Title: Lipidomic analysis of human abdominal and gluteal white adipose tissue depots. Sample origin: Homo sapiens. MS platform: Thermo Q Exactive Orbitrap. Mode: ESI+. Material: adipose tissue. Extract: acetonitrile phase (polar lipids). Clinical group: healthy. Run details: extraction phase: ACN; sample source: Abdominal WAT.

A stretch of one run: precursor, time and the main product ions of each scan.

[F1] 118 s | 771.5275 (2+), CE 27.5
111.1173   3
113.0601   5
115.0757   3
117.0915   16
124.0812   9
128.3589   2
131.0706   10
133.0863   100
134.0894   2
146.0943   3
155.0991   2
157.0858   2
161.1176   4
164.1049   3
169.1956   2
175.0972   3
177.1126   37
199.1258   3
207.1416   2
213.2212   2
221.1389   8
239.1499   2
257.2481   3
264.1323   2
265.1638   4
283.1756   6
288.5126   2
301.2738   2
351.9511   2
386.5450   2
398.2737   2
517.5347   2
756.5439   2
1030.9218   2
1081.1240   3
1384.3350   2

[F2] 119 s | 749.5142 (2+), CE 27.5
111.1175   3
113.0601   3
117.0915   19
124.0812   6
131.0706   8
133.0863   100
134.0897   2
146.0943   5
155.0994   3
161.1176   4
169.1956   2
175.0968   7
177.1125   36
199.1260   6
221.1388   7
239.1495   2
265.1654   4
283.1756   4
309.1905   2
327.2023   2

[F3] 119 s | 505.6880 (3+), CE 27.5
107.0859   3
117.0915   12
121.1228   3
124.0810   9
131.0706   8
133.0863   100
134.0896   5
135.1172   13
146.0940   7
155.0993   8
164.9211   6
175.0968   6
177.1125   46
199.1255   10
203.1284   4
216.9225   3
221.1389   10
239.1493   5
243.1514   4
257.2481   3
265.1652   4
283.1749   4
294.8783   4
327.2018   7
352.8380   7
385.1792   4
386.1825   4
408.3407   4
442.7716   3
535.8982   3
684.0852   3
807.0233   3
884.3702   3
1157.4098   3
1238.5746   3
1350.2056   3

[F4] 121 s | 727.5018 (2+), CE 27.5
102.0683   6
113.0601   3
117.0916   17
121.1228   2
124.0813   8
131.0706   8
133.0863   100
146.0940   4
149.1175   6
155.0992   3
161.1176   3
168.1072   3
169.1955   3
175.0968   5
177.1125   38
199.1257   4
221.1390   10
257.2480   3
265.1649   2
283.1760   3
327.2012   2

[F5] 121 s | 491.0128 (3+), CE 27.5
102.0681   9
111.0734   3
111.1173   4
117.0915   10
124.0809   5
131.0707   8
133.0863   100
135.1171   3
137.2721   2
146.0939   3
149.1173   5
155.0993   4
159.1017   2
161.1177   4
164.9209   41
175.0969   6
177.1125   46
178.1160   3
192.1807   3
203.1280   5
221.1389   10
257.1630   4
265.1653   4
294.8793   4
309.1912   3
327.2019   8
348.7877   3
354.8363   3
357.1471   3
371.1637   47
386.5422   2
655.4167   3
685.0873   2
688.7053   2
722.8620   3
1111.3376   3

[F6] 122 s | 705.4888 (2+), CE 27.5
102.0680   6
111.1174   3
113.0602   3
115.0758   2
117.0915   17
124.0811   7
131.0706   11
131.1070   2
133.0863   100
146.0940   2
149.1177   7
155.0994   4
161.1178   3
169.1953   2
175.0971   6
177.1126   38
199.1259   3
219.1024   3
221.1386   8
257.2483   4
265.1655   4
283.1756   4
301.2742   2
327.2014   3
357.1488   2
371.1633   4

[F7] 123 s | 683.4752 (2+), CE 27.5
96.9642   8
97.1019   3
102.0681   4
105.0705   2
111.1175   3
113.0602   4
117.0915   14
121.1229   2
124.0813   6
131.0708   7
131.1071   3
133.0863   100
134.0897   2
146.0941   3
149.1176   12
155.0996   3
161.1178   3
169.1955   3
175.0970   5
177.1125   37
199.1255   6
219.1239   2
221.1385   8
257.2485   3
265.1658   2
283.1758   4
309.1919   2
327.2013   2

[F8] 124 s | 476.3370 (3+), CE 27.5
99.4402   3
110.7898   3
117.0916   12
131.0707   4
131.1070   3
133.0863   100
137.2454   3
149.1180   5
151.9574   3
155.0999   3
164.9212   7
175.0975   5
177.1124   35
184.6577   3
199.1263   8
203.1286   3
220.9351   6
221.1392   9
231.8218   3
233.8977   3
250.0681   4
294.8801   6
306.8517   19
313.2743   6
424.2301   4
441.3239   4
476.3423   5
583.7173   3
641.9385   4
757.1382   4
1197.1439   4

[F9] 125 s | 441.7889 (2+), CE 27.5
62.0609   7
66.3635   9
81.0706   18
84.0815   10
90.9772   10
96.9641   6
102.0920   92
123.1173   67
159.0656   11
184.1336   19
184.1702   13
193.1387   9
202.1079   47
216.1235   100
220.9352   12
234.1781   27
234.6798   6
242.1394   6
245.1504   6
284.1864   24
284.6839   44
285.1832   11
291.1941   11
302.1971   7
334.7281   95
335.2299   31
357.1474   11
385.2707   7
391.7440   16
392.2464   8
441.7889   41
485.2869   24
585.3757   28
586.3791   7
628.4209   8
699.4075   13

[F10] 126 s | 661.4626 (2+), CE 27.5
96.9655   3
97.1018   3
102.0681   6
107.0708   4
111.1174   3
113.0602   3
117.0915   17
121.1227   2
124.0810   7
130.0866   2
131.0707   9
131.1070   3
133.0863   100
134.0896   3
146.0940   4
149.1176   14
155.0993   5
169.1953   3
175.0968   5
177.1125   37
199.1256   4
203.1287   2
221.1387   10
257.2478   3
265.1649   3
283.1759   4
301.2747   2
309.1919   2

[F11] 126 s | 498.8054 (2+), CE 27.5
71.0864   5
81.0706   11
84.0815   10
85.1018   6
89.0604   17
115.0395   4
123.1173   45
124.1207   4
133.0863   19
158.9647   8
159.0655   14
164.9209   35
166.1594   5
176.0924   7
177.1128   6
184.1337   10
202.1078   35
216.1235   100
217.1273   6
226.9522   6
228.2328   4
245.1505   4
250.1550   6
284.1862   10
284.6839   34
285.1846   9
291.1942   18
294.8792   15
298.2023   8
362.8661   8
391.7440   39
392.2448   12
485.2872   14
498.8057   11
699.4072   14
742.4484   4

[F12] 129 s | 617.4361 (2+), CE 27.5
87.0448   27
89.0604   100
96.9626   6
97.1019   5
102.0681   6
105.0705   2
107.0708   5
113.0602   2
117.0915   16
121.1227   4
124.0813   10
131.0707   9
131.1072   3
133.0863   99
135.1019   2
146.0939   4
149.1176   19
155.0994   9
161.1176   3
164.9206   2
168.1073   3
169.1956   4
175.0971   4
177.1126   39
178.1159   3
199.1255   3
221.1390   10
239.1498   2
257.2487   4
265.1655   3
283.1765   6
309.1914   2
327.2021   3

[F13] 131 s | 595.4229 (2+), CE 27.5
85.1019   17
87.0447   22
89.0604   100
91.0760   2
96.9641   4
97.1018   4
102.0680   5
105.0704   3
107.0708   6
111.1174   3
117.0915   14
121.1227   3
124.0812   4
130.0867   2
131.0706   5
131.1071   2
133.0862   89
135.1019   2
146.0941   4
149.1176   13
155.0992   4
161.1175   3
169.1958   3
175.0970   3
177.1125   32
199.1258   3
221.1389   9
257.2481   3
265.1650   3
283.1762   4
327.2020   2

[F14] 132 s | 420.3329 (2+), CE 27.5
81.0706   13
83.0863   12
84.0815   17
89.0603   29
90.9773   16
95.0862   25
96.9629   31
107.0858   11
109.1018   16
121.1017   20
123.1173   45
124.1206   10
133.0864   27
135.1172   92
140.1436   28
151.0968   20
153.1278   14
164.9209   12
171.1258   17
171.1384   12
184.1338   11
191.1798   49
195.1232   100
202.1078   48
209.1904   12
212.1654   19
216.1235   58
217.1269   10
284.1862   11
294.8801   21
312.7148   55
313.2169   37
341.2439   14
485.2863   11
541.3494   11
542.3533   12

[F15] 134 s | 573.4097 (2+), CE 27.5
80.0551   4
85.1019   17
87.0447   21
89.0603   100
96.9635   7
97.1019   4
99.1174   3
102.0681   5
105.0704   3
107.0708   4
117.0915   12
121.1227   3
124.0810   7
130.0866   3
131.0707   8
133.0863   91
146.0940   3
149.1175   18
155.0995   5
161.1175   2
164.9210   2
175.0969   4
177.1124   30
199.1257   5
221.1390   7
239.1500   2
265.1651   3
283.1748   6
327.2018   3

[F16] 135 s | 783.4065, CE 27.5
65.8995   5
65.9015   9
84.9394   1
87.0451   4
96.9646   6
127.9863   1
193.9039   1
239.0940   1
405.0878   2
473.2271   7
477.5609   2
593.9815   2
726.3412   2
727.3412   6
737.4502   2
783.4048   100

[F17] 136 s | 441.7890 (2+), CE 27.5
62.0609   6
81.0706   19
84.0814   10
85.0655   6
89.0604   17
90.9773   9
102.0920   98
123.1173   63
133.0863   14
159.0656   11
177.1127   7
184.1337   18
184.1701   15
193.1388   7
202.1078   45
216.1236   90
217.1269   6
220.9349   12
234.1780   23
245.1502   6
284.1864   20
284.6837   46
285.1832   12
288.9228   7
291.1941   14
302.1964   8
327.2287   7
334.7282   100
335.2299   32
357.1479   14
385.2697   6
391.7441   19
441.7889   40
485.2869   25
585.3759   29
699.4075   12

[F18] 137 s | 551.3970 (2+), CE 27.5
80.0552   4
83.0862   3
85.1019   18
87.0448   18
89.0604   100
95.0861   2
96.9638   5
97.1018   3
99.1174   3
102.0681   7
105.0704   4
107.0708   6
117.0915   9
121.1228   4
124.0811   4
130.0865   2
131.0707   6
131.1070   3
133.0863   82
146.0939   3
149.1176   16
155.0992   6
175.0972   2
177.1126   28
199.1257   3
203.1279   2
219.1748   3
221.1387   7
257.2482   2
265.1655   3
283.1749   4
288.9226   2
333.2178   6

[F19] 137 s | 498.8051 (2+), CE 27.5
81.0706   11
84.0815   9
89.0604   20
90.9773   6
95.0862   5
96.9641   6
115.0394   4
123.1173   43
133.0864   21
158.9647   8
159.0656   9
164.9209   43
166.1595   4
171.0806   6
176.0922   5
177.1124   8
184.1338   10
202.1077   31
216.1235   100
217.1266   4
226.9520   9
250.1553   5
265.1227   19
284.1860   11
284.6838   40
285.1832   7
291.1942   18
294.8790   19
297.6919   6
298.2028   10
362.8662   9
391.7440   38
416.2289   4
485.2865   15
498.8055   6
699.4069   16

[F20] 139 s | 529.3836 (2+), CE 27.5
80.0551   8
85.1019   16
87.0448   16
89.0604   100
91.0759   2
96.9642   3
97.1020   3
99.1176   3
102.0681   7
107.0709   7
117.0916   9
121.1229   4
124.0812   6
131.0708   6
131.1071   2
133.0863   77
146.0943   3
149.1176   17
155.0994   4
159.1020   2
161.1175   2
168.1073   3
169.1954   2
175.0970   3
177.1126   31
199.1259   6
221.1390   6
239.1495   2
265.1649   3
283.1757   3
327.2022   3

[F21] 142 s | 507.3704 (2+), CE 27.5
71.0864   18
73.0292   5
73.0656   6
80.0552   3
85.1019   17
87.0447   14
89.0604   100
96.9620   3
96.9655   3
97.1019   2
99.1174   2
102.0681   7
107.0708   7
111.1172   2
113.1330   3
117.0915   7
121.1229   5
124.0810   7
130.0867   3
131.0705   5
131.1070   2
133.0863   84
134.0896   3
149.1176   18
155.0993   3
164.1048   3
164.9211   6
175.0971   3
177.1125   27
221.1385   6
265.1649   2
283.1757   4
371.1635   12

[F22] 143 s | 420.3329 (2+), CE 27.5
80.9486   8
81.0705   9
83.0863   20
84.0814   14
89.0604   46
90.9773   13
95.0862   26
96.9614   9
96.9648   27
107.0859   14
109.1017   16
121.1017   25
123.1172   36
133.0863   37
135.1172   100
140.1438   17
149.1328   13
151.0967   19
153.1276   19
164.9210   17
171.1261   8
171.1383   18
177.1127   9
191.1797   40
195.1231   97
202.1078   38
209.1903   11
212.1649   13
212.6664   8
216.1237   38
284.8506   12
294.8791   20
312.7149   46
313.2170   27
341.2437   13
541.3486   8

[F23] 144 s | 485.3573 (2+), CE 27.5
71.0863   22
73.0291   5
73.0655   6
80.0551   5
85.1019   17
87.0447   14
89.0603   100
90.0637   3
91.0758   3
96.9632   4
97.1018   4
99.1174   3
102.0681   6
107.0708   9
117.0915   6
121.0652   4
121.1227   5
124.0809   8
130.0866   5
131.0706   4
133.0863   94
134.0894   3
146.0941   4
149.1175   20
155.0993   5
164.9208   16
165.0917   4
177.1125   30
184.1703   4
221.1389   6
247.2059   4
265.1651   3
283.1754   3
291.2324   4
365.1058   4
485.3600   4

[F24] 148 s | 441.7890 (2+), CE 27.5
65.5793   18
65.5812   11
71.0863   11
81.0706   25
84.0814   12
89.0604   20
96.9632   12
102.0919   96
121.0651   9
123.1173   74
133.0863   20
159.0655   14
165.0914   8
184.1336   18
184.1701   18
202.1078   47
216.1235   100
220.9349   16
234.1783   27
245.1504   9
264.6677   9
284.1861   24
284.6838   55
285.1842   16
288.9225   9
291.1942   12
334.7282   97
335.2299   40
357.1475   20
385.2704   8
391.7442   15
441.7889   51
485.2865   24
585.3758   28
586.3815   9
699.4075   13

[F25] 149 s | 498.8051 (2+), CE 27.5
81.0707   10
84.0815   8
89.0604   12
90.9773   6
96.9648   5
115.0395   6
123.1173   37
133.0860   8
158.9643   9
159.0655   8
164.9209   43
166.1595   5
171.0807   13
177.1126   4
184.1335   9
202.1077   27
216.1235   100
226.9521   10
242.1394   5
245.1505   5
250.1555   8
284.1863   10
284.6838   37
285.1834   8
291.1937   10
294.8792   21
298.2025   10
313.2742   4
362.8665   12
367.2596   4
391.7441   41
392.2463   16
485.2864   15
498.8037   8
699.4062   15
742.4476   4

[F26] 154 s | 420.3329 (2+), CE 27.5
60.0817   11
65.8076   53
69.0707   10
71.0863   12
80.9486   19
81.0706   13
83.0863   16
84.0815   14
89.0604   62
95.0861   25
96.9649   17
107.0861   12
109.1016   14
121.1016   20
123.1172   44
133.0864   46
135.1172   100
149.1178   9
151.0970   14
153.1278   18
164.9208   22
171.1258   13
171.1386   13
177.1127   16
191.1799   42
195.1231   97
202.1078   36
212.1649   13
216.1234   47
216.9236   11
284.8498   12
294.8794   22
312.7152   33
313.2167   44
341.2438   12
541.3499   14

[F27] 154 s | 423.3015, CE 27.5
58.0660   5
338.2484   100
423.3016   30

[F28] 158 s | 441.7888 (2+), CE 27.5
65.9620   24
71.0863   7
81.0706   16
84.0814   17
89.0603   13
90.9773   9
96.9629   8
102.0919   94
121.0652   10
123.1173   76
133.0863   17
159.0654   9
165.0914   8
184.1336   22
184.1701   15
202.1078   38
216.1235   100
217.1269   9
220.9352   17
234.1780   20
234.6796   9
264.6682   9
284.1869   15
284.6837   42
285.1852   17
291.1940   12
334.7282   99
335.2296   33
357.1476   29
385.2695   8
391.7439   28
441.7891   41
485.2863   22
585.3759   25
628.4168   8
699.4090   11

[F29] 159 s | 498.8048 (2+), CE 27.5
81.0706   11
84.0815   10
89.0604   6
90.9773   12
96.9644   15
115.0396   3
123.1173   37
133.0863   4
158.9643   16
159.0656   11
164.9209   64
166.1595   7
176.0923   6
184.1339   6
202.1078   25
216.1235   100
217.1274   3
226.9517   14
229.1286   3
245.1511   3
284.1869   10
284.6838   35
285.1839   8
291.1938   15
294.8792   26
298.2029   11
362.8659   14
371.1635   6
391.7443   49
392.2469   5
402.2148   3
416.2284   5
480.3796   3
485.2872   15
498.8042   7
699.4066   12

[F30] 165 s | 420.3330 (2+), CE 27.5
60.0816   14
65.9425   11
65.9444   31
69.0707   9
80.9486   12
81.0706   11
83.0862   16
84.0814   8
89.0604   37
90.9774   13
93.0705   9
95.0861   27
96.9642   18
107.0862   15
109.1017   18
121.1015   14
123.1173   42
133.0863   27
135.1171   79
140.1438   18
151.0969   20
153.1277   20
164.9211   12
171.1380   19
177.1126   10
191.1797   42
195.1231   100
202.1077   25
212.1651   13
216.1235   30
216.9232   10
284.8500   10
294.8786   21
312.7149   38
313.2168   21
341.2439   9

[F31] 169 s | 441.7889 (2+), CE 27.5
62.0609   6
66.3616   11
81.0706   19
84.0815   14
90.9773   15
95.0862   6
96.9635   9
102.0919   92
123.1173   78
159.0658   11
184.1337   25
184.1700   17
193.1390   8
202.1078   39
216.1235   100
220.9350   22
234.1778   21
245.1506   8
264.6683   7
284.1863   24
284.6838   54
285.1835   13
288.9233   11
291.1943   12
334.7282   96
335.2295   29
357.1470   27
385.2698   11
391.7440   21
441.7888   43
485.2870   28
486.2898   7
585.3752   24
586.3781   7
628.4178   9
699.4066   11

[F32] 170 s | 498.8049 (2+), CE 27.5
81.0706   11
84.0815   11
89.0604   10
90.9773   10
96.9630   18
96.9663   5
102.0919   4
115.0395   6
123.1173   44
133.0864   8
143.0946   5
158.9644   15
159.0657   10
164.9209   75
176.0922   5
184.1339   6
202.1077   21
216.1235   100
226.9518   18
242.1385   5
250.1548   9
284.1863   10
284.6838   47
285.1827   10
291.1938   15
294.8792   28
297.6919   4
298.2020   8
362.8665   18
371.1630   4
391.7446   46
392.2454   6
485.2865   19
498.8073   4
699.4083   17
742.4485   4

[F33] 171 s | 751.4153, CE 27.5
65.9903   1
239.0641   1
253.0803   1
333.1682   1
370.1992   1
399.1895   1
441.2368   5
457.2318   6
473.2268   2
500.2502   2
513.2582   1
514.2654   2
532.2405   1
546.2553   1
675.3635   2
676.3719   2
677.3419   1
695.3527   6
703.3939   2
718.4174   17
751.4153   100

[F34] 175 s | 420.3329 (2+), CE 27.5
60.0816   11
80.9486   18
81.0706   16
83.0863   12
84.0816   9
89.0604   34
90.9772   16
95.0862   31
96.9618   10
96.9651   26
107.0861   13
109.1018   12
121.1015   22
123.1172   32
133.0862   27
135.1172   100
140.1436   14
149.1328   9
151.0969   16
153.1278   19
164.9210   16
171.1257   8
171.1387   16
177.1128   12
191.1799   36
195.1231   96
202.1077   24
209.1903   8
212.1652   10
216.1234   32
216.9234   10
249.8991   9
294.8789   18
312.7148   40
313.2164   19
542.3521   9

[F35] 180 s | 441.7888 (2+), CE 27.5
66.0441   22
67.0550   7
81.0706   19
84.0815   11
90.9773   21
102.0919   86
107.9674   10
123.1173   67
143.0945   7
159.0655   9
184.1334   19
184.1699   18
184.6357   7
193.1391   11
202.1079   36
216.1236   100
220.9350   27
234.1780   25
242.1392   7
250.1550   7
264.6681   8
284.1863   20
284.6839   51
285.1833   15
288.9222   11
291.1939   9
334.7282   93
335.2297   26
357.1474   32
391.7437   15
392.2461   10
441.7888   49
485.2874   23
585.3763   29
628.4144   7
699.4067   11

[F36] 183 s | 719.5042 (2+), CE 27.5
99.1170   3
102.0681   3
111.1173   4
117.0916   17
124.0811   5
131.0706   7
133.0863   100
146.0940   7
149.1176   6
155.0994   10
162.9512   3
164.1048   3
168.1067   4
175.0967   6
177.1125   34
184.0735   6
199.1262   4
219.1220   3
221.1388   10
226.9521   8
239.1501   3
248.5390   3
268.7101   3
283.1759   3
287.5695   3
309.1906   3
327.2024   3
362.8663   8
371.1639   3
385.1786   4
620.7291   3
759.9648   3
1056.6648   4
1069.0822   4
1131.0656   3
1298.3080   4

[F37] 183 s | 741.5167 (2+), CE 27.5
102.0681   9
114.5980   7
117.0916   19
122.9545   8
128.9306   6
131.0709   11
133.0864   100
175.8162   8
177.1129   48
184.5591   6
202.5149   7
221.1390   7
352.0285   6
399.8991   7
409.0954   8
443.3323   7
476.2610   7
569.4524   7
648.6141   7
870.1172   8
989.5220   7
1188.6892   7
1325.2534   8

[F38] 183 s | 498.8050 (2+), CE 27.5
81.0705   8
84.0814   10
89.0604   8
90.9774   13
96.9628   6
123.1172   40
133.0863   9
143.0947   4
158.9644   20
159.0656   8
164.9209   73
176.0921   5
184.0739   27
184.1336   16
185.0771   12
186.0784   8
202.1079   31
216.1235   100
226.9521   25
250.1548   6
284.1861   11
284.6837   31
285.1837   12
291.1943   11
294.8792   28
297.6914   4
298.2018   7
324.2181   4
362.8664   16
367.2594   6
391.7442   38
392.2454   11
485.2866   14
498.8038   6
528.3289   5
699.4078   16

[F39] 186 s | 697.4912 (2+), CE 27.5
96.9633   8
96.9661   3
97.1019   6
97.7847   2
102.0681   5
107.0706   3
107.3576   2
111.1174   3
113.0602   4
113.1329   2
116.9966   2
117.0916   11
124.0811   7
131.0707   10
133.0863   100
146.0942   4
149.1177   10
155.0995   6
161.1178   3
164.9212   2
175.0966   5
177.1125   40
199.1258   7
203.1284   2
221.1392   8
283.1763   3
285.2805   3
288.9230   5
314.6407   2
357.1479   7
371.1637   4
425.1360   4
522.4556   3
522.8611   3
532.8677   2
1074.2664   3

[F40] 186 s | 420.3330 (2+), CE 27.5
66.3593   9
66.3614   24
66.3680   8
66.3708   8
80.9486   22
81.0706   10
83.0862   14
84.0815   10
89.0604   24
90.9773   14
95.0861   26
96.9626   8
107.0861   14
109.1017   17
121.1016   19
123.1173   31
133.0865   26
135.1172   77
140.1436   17
149.1328   12
151.0968   17
153.1277   24
164.9208   23
171.1259   10
171.1383   19
191.1797   48
195.1232   100
202.1079   28
209.1904   12
216.1238   34
249.8988   9
284.8499   12
294.8795   16
312.7151   31
313.2167   19
313.7186   9
